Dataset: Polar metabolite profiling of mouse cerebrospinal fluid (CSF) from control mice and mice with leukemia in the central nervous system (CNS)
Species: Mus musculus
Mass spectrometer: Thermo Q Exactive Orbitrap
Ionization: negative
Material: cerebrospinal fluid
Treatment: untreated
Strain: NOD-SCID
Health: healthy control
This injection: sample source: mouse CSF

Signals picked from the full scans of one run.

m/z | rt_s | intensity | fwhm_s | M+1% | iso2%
290.990 | 112 | 1.1e6 | 8 | - | -
633.091 | 112 | 9.3e5 | 9 | - | -
243.016 | 112 | 5.4e6 | 13 | 12 | -
94.981 | 112 | 4.7e6 | 5 | - | -
276.988 | 112 | 4.3e6 | 14 | 14 | -
180.013 | 112 | 3.5e6 | 13 | - | -
309.171 | 112 | 3.2e6 | 9 | 17 | -
378.974 | 112 | 2.5e6 | 12 | - | -
224.002 | 112 | 2.0e6 | 14 | - | -
868.987 | 112 | 1.9e6 | 14 | - | -
257.990 | 112 | 1.7e6 | 13 | - | -
382.998 | 112 | 1.4e6 | 10 | - | -
154.996 | 112 | 1.4e6 | 8 | - | -
122.991 | 112 | 1.3e6 | 16 | - | -
879.979 | 112 | 1.3e6 | 8 | 78 | -
239.129 | 112 | 1.2e6 | 4 | - | -
388.061 | 112 | 1.1e6 | 13 | - | -
378.812 | 112 | 1.1e6 | 13 | - | -
223.134 | 112 | 8.6e5 | 7 | - | -
619.075 | 112 | 8.1e5 | 8 | - | -
346.033 | 112 | 7.5e5 | 8 | - | -
239.060 | 112 | 7.4e5 | 18 | - | -
257.982 | 112 | 7.3e5 | 8 | - | -
346.043 | 112 | 6.2e5 | 4 | - | -
261.996 | 112 | 6.1e5 | 5 | - | -
171.987 | 112 | 4.8e5 | 9 | - | -
277.975 | 112 | 4.2e5 | 6 | - | -
698.010 | 113 | 1.0e6 | 7 | - | -
212.002 | 114 | 2.3e6 | 13 | - | -
506.979 | 114 | 2.1e6 | 19 | 27 | -
426.988 | 114 | 1.8e6 | 12 | 24 | -
266.032 | 114 | 1.3e6 | 14 | - | -
226.030 | 114 | 1.3e6 | 8 | - | -
199.170 | 114 | 1.0e6 | 11 | - | -
422.772 | 114 | 8.5e5 | 7 | - | -
107.991 | 114 | 7.2e5 | 16 | - | -
309.985 | 114 | 6.0e5 | 5 | - | -
110.991 | 114 | 5.4e5 | 11 | - | -
297.145 | 114 | 5.2e5 | 6 | - | -
239.096 | 114 | 5.1e5 | 9 | - | -
